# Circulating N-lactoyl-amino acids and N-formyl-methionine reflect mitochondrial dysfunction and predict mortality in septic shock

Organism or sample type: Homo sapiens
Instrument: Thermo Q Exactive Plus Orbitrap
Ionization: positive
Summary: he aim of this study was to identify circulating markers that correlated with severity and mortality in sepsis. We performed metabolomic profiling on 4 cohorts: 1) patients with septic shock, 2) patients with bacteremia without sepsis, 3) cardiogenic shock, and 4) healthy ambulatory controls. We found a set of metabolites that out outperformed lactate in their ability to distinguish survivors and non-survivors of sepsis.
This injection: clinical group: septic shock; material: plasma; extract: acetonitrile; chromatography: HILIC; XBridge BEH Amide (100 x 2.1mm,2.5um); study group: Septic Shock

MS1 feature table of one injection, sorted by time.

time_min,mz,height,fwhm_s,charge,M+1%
3.59,182.067,3.3e5,9,-,-
3.59,303.170,2.8e5,9,1,20
3.59,192.069,2.3e5,15,-,-
3.59,197.129,2.1e5,8,-,-
3.59,339.048,1.9e5,15,-,-
3.59,589.302,1.7e5,8,1,36
3.59,112.112,1.4e5,8,-,-
3.59,485.268,1.3e5,5,-,-
3.59,872.076,8.1e4,19,-,-
3.59,99.044,7.2e4,16,-,-
3.59,343.005,5.6e4,19,-,-
3.59,713.093,5.5e4,11,-,-
3.59,101.060,5.0e4,26,-,-
3.59,645.736,4.2e4,6,3,101
3.61,192.105,5.0e5,8,1,9
3.61,227.175,3.4e5,8,-,-
3.61,705.840,3.3e5,9,1,14
3.61,129.055,1.0e5,15,-,-
3.61,167.092,8.5e4,9,-,-
3.61,83.049,8.4e4,16,-,-
3.61,169.134,6.5e4,12,-,-
3.61,105.090,5.4e4,20,-,-
3.63,458.348,2.2e5,5,-,-
3.63,91.054,2.0e5,22,-,-
3.63,259.104,1.7e5,9,-,-
3.63,219.076,1.4e5,7,-,-
3.63,127.075,6.9e4,22,-,-
3.63,681.240,4.4e4,9,-,-
3.65,478.197,8.4e5,11,1,27
3.65,547.305,4.3e5,5,1,32
3.65,414.300,3.9e5,6,1,28
3.65,464.192,2.9e5,7,1,32
3.65,254.102,2.8e5,6,-,-
3.65,432.311,2.6e5,5,-,-
3.65,226.107,2.5e5,7,-,-
3.65,147.065,1.8e5,14,-,-
3.65,225.123,1.3e5,6,-,-
3.65,283.008,1.3e5,7,-,-
3.65,449.337,1.1e5,5,-,-
3.65,285.006,1.0e5,7,-,-
